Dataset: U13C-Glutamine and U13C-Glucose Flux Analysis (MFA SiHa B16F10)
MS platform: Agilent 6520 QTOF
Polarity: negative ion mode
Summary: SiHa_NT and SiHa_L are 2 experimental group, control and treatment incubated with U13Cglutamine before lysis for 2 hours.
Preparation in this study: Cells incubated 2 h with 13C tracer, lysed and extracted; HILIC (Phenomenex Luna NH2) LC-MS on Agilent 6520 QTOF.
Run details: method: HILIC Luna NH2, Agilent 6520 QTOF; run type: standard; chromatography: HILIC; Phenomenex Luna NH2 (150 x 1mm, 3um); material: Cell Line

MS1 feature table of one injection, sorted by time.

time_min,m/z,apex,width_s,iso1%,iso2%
18.11,85.030,8.9e2,8,-,-
18.13,233.048,1.1e3,10,-,-
18.15,373.971,9.8e2,20,-,-
18.15,198.952,9.5e2,11,-,-
18.15,235.181,8.9e2,12,-,-
18.16,309.509,1.4e3,21,-,-
18.16,450.290,9.7e2,9,-,-
18.16,476.311,7.9e2,13,-,-
18.16,764.053,7.6e2,25,-,-
18.18,620.019,1.6e3,22,-,-
18.18,257.925,1.5e3,75,-,-
18.18,311.901,1.1e3,25,-,-
18.20,235.111,1.1e3,85,-,-
18.20,318.152,8.6e2,8,-,-
18.23,473.289,1.6e3,120,-,-
18.25,176.979,1.2e3,10,-,-
18.25,318.147,9.7e2,73,-,-
18.25,371.866,9.6e2,14,-,-
18.25,217.103,7.9e2,16,-,-
18.26,363.203,8.9e2,33,-,-
18.26,261.125,8.1e2,10,-,-
18.28,361.190,9.3e2,29,-,-
18.30,390.252,1.6e3,43,-,-
18.30,465.284,1.1e3,115,-,-
18.31,431.833,9.4e2,9,-,-
18.31,463.273,8.9e2,8,-,-
18.31,491.297,8.4e2,22,-,-
18.31,607.376,8.3e2,11,-,-
18.31,312.987,7.2e2,13,-,-
18.33,196.980,1.4e3,11,-,-
18.33,208.071,1.2e3,38,-,-
18.33,691.975,1.2e3,5,-,-
18.33,186.974,1.2e3,91,-,-
18.33,416.872,1.2e3,35,-,-
18.33,448.269,1.1e3,26,-,-
18.33,364.888,1.0e3,29,-,-
18.33,1030.003,9.8e2,6,-,-
18.33,450.287,9.3e2,12,-,-
18.33,997.017,7.8e2,27,-,-
18.35,235.178,8.3e2,13,-,-
18.36,434.292,1.2e3,67,-,-
18.36,465.289,1.0e3,9,-,-
18.38,233.044,1.2e3,12,-,-
18.38,607.386,1.0e3,13,-,-
18.40,270.887,1.5e3,31,-,-
18.40,210.928,1.4e3,9,-,-
18.40,340.943,1.3e3,14,-,-
18.40,152.930,9.9e2,90,-,-
18.40,617.351,7.6e2,70,-,-
18.41,174.900,7.2e2,34,-,-
18.43,226.942,1.7e3,20,-,-
18.43,594.780,1.4e3,12,-,-
18.43,177.037,1.0e3,6,-,-
18.43,304.919,8.5e2,22,-,-
18.43,198.957,7.4e2,5,-,-
18.45,418.918,1.2e3,18,-,-
18.45,413.873,1.2e3,19,-,-
18.45,423.273,1.1e3,52,-,-
18.45,270.935,7.8e2,17,-,-
18.46,288.954,1.1e3,16,-,-
18.46,134.969,9.7e2,9,-,-
18.46,519.326,7.5e2,7,-,-
18.48,366.935,1.6e3,23,-,-
18.48,406.250,9.1e2,8,-,-
18.48,171.138,7.4e2,91,-,-
18.48,477.291,7.3e2,12,-,-
18.50,261.128,9.3e2,26,-,-
18.50,361.193,8.9e2,12,-,-
18.51,318.152,1.3e3,16,-,-
18.51,143.105,8.6e2,9,-,-
18.51,152.929,7.3e2,7,-,-
18.53,311.904,1.6e3,12,-,-
18.53,178.895,1.0e3,21,-,-
18.55,463.278,1.4e3,69,-,-
18.55,432.830,9.1e2,17,-,-
18.56,176.976,1.1e3,15,-,-
18.56,294.990,9.3e2,7,-,-
18.56,437.970,8.6e2,103,-,-
18.56,476.308,8.6e2,14,-,-
18.56,457.290,8.5e2,53,-,-
18.56,198.954,7.5e2,12,-,-
18.58,304.170,9.5e2,28,-,-
18.58,261.130,7.9e2,7,-,-
18.58,196.993,7.4e2,10,-,-
18.60,413.862,1.6e3,20,-,-
18.60,264.007,1.5e3,38,-,-
18.60,353.859,1.4e3,51,-,-
18.60,655.783,7.4e2,11,-,-
18.61,580.814,1.1e3,30,-,-
18.63,275.106,1.4e3,105,-,-
18.63,364.890,1.2e3,87,-,-
18.65,448.274,1.2e3,10,-,-
18.65,358.880,8.0e2,30,-,-
18.65,490.309,7.4e2,18,-,-
18.66,318.888,1.7e3,58,-,-
18.66,210.929,1.5e3,9,-,-
18.66,691.972,1.4e3,4,-,-
18.66,958.967,8.8e2,5,-,-
18.66,197.905,8.7e2,72,-,-
18.68,285.099,1.2e3,34,-,-
18.68,356.997,9.5e2,29,-,-
18.68,607.378,8.3e2,13,51,-
18.70,537.805,9.5e2,23,-,-
18.70,429.836,9.2e2,39,-,-
18.71,380.905,1.3e3,78,-,-
18.71,138.938,8.3e2,6,-,-
18.71,270.938,7.9e2,7,-,-
18.73,455.838,1.2e3,8,-,-
18.75,519.335,8.8e2,4,-,-
18.75,273.000,8.4e2,8,-,-
18.76,372.865,1.2e3,46,-,-
18.76,419.009,1.0e3,25,-,-
18.76,177.038,9.4e2,4,-,-
18.78,264.009,1.3e3,10,-,-
18.78,134.972,1.2e3,101,-,-
18.78,434.290,1.1e3,48,-,-
18.78,285.045,8.3e2,26,-,-
18.78,312.982,7.5e2,14,-,-
18.80,356.991,8.8e2,12,-,-
18.80,489.292,8.5e2,19,-,-
18.80,178.897,8.0e2,14,-,-
18.81,455.832,1.5e3,20,-,-
18.83,432.834,8.5e2,27,-,-
18.85,353.855,1.4e3,12,-,-
18.85,217.100,7.9e2,62,-,-
18.86,235.111,1.0e3,34,-,-
18.88,459.306,1.7e3,239,-,-
18.88,235.178,7.6e2,19,-,-
18.90,478.869,9.8e2,15,-,-
18.90,176.977,9.8e2,8,-,-
18.90,492.795,7.2e2,25,-,-
18.91,356.995,9.9e2,40,-,-
18.91,260.921,8.2e2,9,-,-
18.91,551.815,7.8e2,9,-,-
18.91,418.246,7.7e2,13,-,-
18.91,457.290,7.4e2,29,-,-
18.93,400.903,1.7e3,18,-,-
18.93,390.254,1.4e3,25,-,-
18.93,304.168,1.1e3,13,-,-
18.93,493.314,9.3e2,71,-,-
18.93,503.997,8.3e2,20,-,-
18.93,211.080,7.8e2,14,-,-
18.95,226.942,1.4e3,23,-,-
18.95,148.965,1.1e3,12,-,-
18.95,501.839,9.4e2,27,-,-
18.95,639.783,7.9e2,46,-,-
18.96,475.300,1.6e3,27,-,-
18.96,78.960,1.4e3,14,-,-
18.96,404.232,1.3e3,101,-,-
18.96,1030.015,9.8e2,6,-,-
18.96,271.100,9.6e2,40,-,-
18.98,257.922,1.6e3,9,-,-
18.98,413.874,1.5e3,5,-,-
18.98,255.234,1.4e3,14,-,-
18.98,283.264,1.3e3,7,-,-
18.98,138.933,1.0e3,7,-,-
18.98,560.804,7.5e2,49,-,-
18.98,171.140,7.5e2,44,-,-
19.00,288.916,1.6e3,13,-,-
19.00,435.279,1.4e3,198,-,-
19.00,448.270,1.0e3,21,-,-
19.00,450.292,9.3e2,48,-,-
19.00,254.905,8.5e2,21,-,-
19.01,550.769,7.4e2,62,-,-
19.03,235.112,1.1e3,31,-,-
19.03,595.784,9.6e2,46,-,-
19.03,273.007,9.0e2,26,-,-
19.05,517.850,1.6e3,59,-,-
19.05,361.189,1.2e3,39,-,-
19.05,285.098,1.1e3,30,-,-
19.05,193.053,1.0e3,16,-,-
19.05,607.381,9.5e2,14,-,-
19.06,519.329,8.9e2,17,-,-
19.08,353.857,1.7e3,32,-,-
19.08,476.310,1.0e3,9,-,-
19.10,491.302,9.0e2,29,-,-
19.10,489.289,8.6e2,8,-,-
19.11,276.879,7.9e2,22,-,-
19.11,363.205,7.5e2,54,-,-
19.13,475.303,1.6e3,91,-,-
19.13,442.868,9.5e2,49,-,-
19.15,198.955,1.1e3,18,-,-
19.15,304.171,1.1e3,30,-,-
19.15,138.937,1.1e3,23,-,-
19.15,208.069,1.1e3,16,-,-
19.15,270.890,1.0e3,17,-,-
19.15,265.004,1.0e3,66,-,-
19.15,358.882,9.6e2,36,-,-
19.16,596.800,1.2e3,33,-,-
19.16,192.070,1.1e3,35,-,-
19.16,254.959,9.3e2,9,-,-
19.16,551.819,8.4e2,7,-,-
19.18,406.247,1.2e3,198,-,-
19.18,560.813,8.1e2,10,-,-
19.18,418.252,7.7e2,28,-,-
19.20,255.233,1.0e3,52,-,-
19.20,501.837,9.5e2,12,-,-
19.20,434.972,9.2e2,45,-,-
19.21,270.887,1.2e3,68,-,-
19.23,380.903,1.1e3,22,-,-
19.23,489.299,8.4e2,11,-,-
19.25,260.919,1.1e3,20,-,-
19.25,120.038,9.6e2,27,-,-
19.25,184.984,7.4e2,19,-,-
19.26,288.914,1.6e3,43,-,-
19.28,581.365,1.1e3,85,-,-
19.28,595.791,9.5e2,13,-,-
19.30,217.102,7.3e2,10,-,-
19.31,137.935,1.4e3,8,-,-
19.31,289.061,8.3e2,27,-,-
19.31,318.146,7.6e2,5,-,-
19.33,465.284,9.8e2,64,-,-
19.33,312.986,8.3e2,17,-,-
19.33,235.178,7.3e2,13,-,-
19.35,423.274,1.1e3,45,-,-
19.35,176.972,1.0e3,8,-,-
19.35,273.011,9.2e2,4,-,-
19.35,445.283,7.5e2,19,-,-
19.35,270.938,7.5e2,8,-,-
19.36,233.047,1.2e3,12,-,-
19.36,596.798,1.1e3,8,57,-
19.36,157.123,1.1e3,72,-,-
19.36,177.039,1.1e3,30,-,-
19.36,253.021,1.1e3,84,-,-
19.36,448.271,1.0e3,24,-,-
19.36,235.182,7.6e2,22,-,-
19.38,550.766,9.4e2,13,-,-
19.38,489.293,9.0e2,19,-,-
19.38,438.966,8.9e2,9,-,-
19.40,117.929,7.5e2,37,-,-
19.41,982.996,1.4e3,16,-,-
19.41,431.835,1.3e3,37,-,-
19.43,390.253,1.6e3,21,-,-
19.43,295.890,7.2e2,43,-,-
19.45,339.898,1.1e3,64,-,-
19.45,414.543,8.2e2,15,-,-
19.45,457.290,7.4e2,18,-,-
19.46,418.250,8.7e2,48,-,-
19.46,476.314,8.6e2,7,-,-
19.48,442.867,1.2e3,10,-,-
19.48,193.053,8.4e2,13,-,-
19.48,312.983,7.8e2,6,-,-
19.48,254.957,7.8e2,8,-,-
19.50,150.936,1.2e3,18,-,-
19.50,318.149,1.1e3,39,-,-
19.50,419.088,9.7e2,29,-,-
19.50,414.549,8.4e2,20,-,-
19.51,356.994,1.3e3,17,-,-
19.53,210.929,1.2e3,15,-,-
19.53,254.905,8.7e2,27,-,-
19.53,593.782,8.4e2,17,-,-
19.53,830.094,7.9e2,22,-,-
19.55,338.987,1.3e3,19,-,-
19.55,463.282,1.1e3,19,-,-
19.55,493.316,8.3e2,20,-,-
19.56,159.893,1.3e3,46,-,-
19.56,448.271,1.0e3,32,-,-
19.56,155.060,1.0e3,104,-,-
19.56,607.375,8.6e2,13,-,-
19.58,257.926,1.7e3,15,-,-
19.58,265.001,1.1e3,7,-,-
19.58,285.049,1.1e3,17,-,-
19.58,516.808,9.4e2,30,-,-
19.60,431.836,9.6e2,5,-,-
19.60,519.330,8.5e2,62,-,-
19.60,462.287,7.3e2,18,-,-
19.61,459.307,1.6e3,62,-,-
19.61,473.288,1.2e3,17,-,-
19.61,442.872,1.0e3,6,-,-
19.63,983.005,1.3e3,13,-,-
19.63,260.918,1.2e3,7,-,-
19.63,387.553,1.1e3,11,-,-
19.65,312.984,1.2e3,31,-,-
19.65,271.097,9.3e2,34,-,-
19.65,672.754,8.8e2,53,-,-
19.66,387.548,1.2e3,13,-,-
19.68,304.170,1.2e3,16,-,-
19.68,285.100,9.9e2,14,-,-
19.68,622.822,7.8e2,59,-,-
19.68,407.268,7.6e2,20,-,-
19.68,146.027,7.4e2,39,-,-
19.70,390.252,1.4e3,76,-,-
19.70,596.807,1.3e3,23,-,-
19.70,358.880,1.2e3,69,-,-
19.70,339.897,1.1e3,26,-,-
19.70,273.000,8.4e2,6,-,-
19.71,198.953,1.2e3,30,-,-
19.71,434.971,1.1e3,60,-,-
19.71,400.865,8.7e2,21,-,-
19.71,376.859,8.5e2,12,-,-
19.71,491.296,7.9e2,15,-,-
19.73,441.871,1.4e3,83,-,-
19.73,364.887,1.3e3,17,-,-
19.73,434.294,1.2e3,94,-,-
19.73,956.966,9.0e2,11,-,-
19.73,120.031,8.1e2,6,-,-
19.75,214.914,1.6e3,90,-,-
19.75,379.905,7.2e2,26,-,-
19.78,442.015,1.3e3,19,-,-
19.78,491.802,9.7e2,83,-,-
19.78,476.314,7.6e2,10,-,-
19.78,254.957,7.4e2,24,-,-
19.78,340.984,7.4e2,11,-,-
19.80,397.041,9.8e2,32,-,-
19.80,364.892,8.6e2,24,-,-
19.81,596.796,1.3e3,8,54,-
19.83,276.880,7.8e2,8,-,-
19.85,473.293,1.1e3,7,-,-
19.85,196.995,1.0e3,11,-,-
19.85,159.894,9.5e2,14,-,-
19.85,176.976,9.5e2,12,-,-
19.85,597.362,8.2e2,49,-,-
19.86,423.274,1.3e3,100,-,-
19.88,551.813,1.2e3,70,-,-
19.88,217.100,9.2e2,41,-,-
19.90,351.862,1.4e3,18,-,-
19.90,489.295,9.2e2,18,-,-
19.90,235.179,7.8e2,34,-,-
19.91,356.997,1.2e3,18,-,-
19.91,98.955,7.3e2,13,-,-
19.93,288.910,1.5e3,29,-,-
19.93,514.946,1.4e3,253,-,-
19.95,186.976,1.3e3,7,-,-
19.95,371.539,1.0e3,14,-,-
19.95,379.909,1.0e3,9,-,-
19.95,254.905,1.0e3,14,-,-
19.95,734.774,8.2e2,11,-,-
19.95,361.193,7.8e2,14,-,-
19.96,473.289,1.3e3,50,-,-
19.96,445.282,9.3e2,20,-,-
19.98,441.875,1.3e3,14,-,-
19.98,581.815,8.3e2,22,-,-
19.98,476.309,8.0e2,7,-,-
20.00,459.311,1.2e3,10,-,-
20.00,177.038,1.0e3,10,-,-
20.00,491.302,8.1e2,75,-,-
20.01,595.777,1.3e3,6,-,-
20.01,134.972,1.3e3,89,-,-
20.01,285.048,9.5e2,13,-,-
20.03,275.881,1.3e3,85,-,-
20.03,261.127,8.5e2,82,-,-
20.05,596.809,1.5e3,21,-,-
20.05,654.751,7.2e2,17,-,-
20.06,177.896,1.0e3,22,-,-
20.06,459.830,7.6e2,58,-,-
20.08,463.278,1.0e3,23,-,-
20.08,317.894,9.6e2,19,-,-
20.08,307.080,7.4e2,37,-,-
20.08,690.763,7.3e2,31,-,-
20.10,195.029,1.7e3,9,-,-
20.10,259.921,1.6e3,85,-,-
20.10,432.264,1.4e3,114,-,-
20.10,275.106,1.3e3,82,-,-
20.10,193.056,9.4e2,21,-,-
20.10,198.953,9.2e2,38,-,-
20.10,614.783,8.0e2,51,-,-
20.11,150.934,1.5e3,261,-,-
20.11,499.843,1.5e3,60,-,-
20.11,554.813,1.4e3,8,-,-
20.11,501.843,1.3e3,9,-,-
20.11,448.268,9.2e2,11,-,-
20.13,176.977,1.4e3,22,-,-
20.13,233.045,1.1e3,10,-,-
20.13,235.112,1.0e3,41,-,-
20.13,450.292,1.0e3,65,-,-
20.13,476.314,1.0e3,4,-,-
20.13,351.865,1.0e3,9,-,-
20.15,192.070,1.4e3,32,-,-
20.15,271.098,8.9e2,6,-,-
20.16,275.879,1.3e3,16,-,-
20.18,265.003,1.2e3,61,-,-
20.18,134.970,9.9e2,15,-,-
20.18,261.124,9.4e2,16,-,-
20.18,318.148,9.1e2,31,-,-
20.18,363.207,7.4e2,19,-,-
20.20,208.070,1.1e3,57,-,-
20.20,337.061,8.8e2,39,-,-
20.20,418.252,7.9e2,18,-,-
20.21,210.929,1.5e3,79,-,-
20.21,560.805,1.3e3,51,-,-
20.21,364.891,8.1e2,91,-,-
20.21,489.293,7.9e2,14,-,-
20.25,501.838,1.3e3,61,-,-
20.25,400.862,1.0e3,48,-,-
20.25,304.170,9.4e2,40,-,-
20.25,152.932,8.5e2,21,-,-
20.25,477.291,8.2e2,12,-,-
20.25,476.309,7.6e2,11,-,-
20.25,379.907,7.4e2,18,-,-
20.26,596.804,1.5e3,12,-,-
20.26,288.917,1.2e3,14,-,-
20.26,607.382,9.6e2,104,-,-
20.26,312.985,7.6e2,7,-,-
20.28,264.010,1.4e3,12,-,-
20.28,448.272,1.1e3,29,-,-
20.28,211.077,8.6e2,25,-,-
20.28,317.890,8.5e2,14,-,-
20.28,177.031,7.9e2,12,-,-
20.28,417.269,7.3e2,18,-,-
20.30,275.881,1.1e3,33,-,-
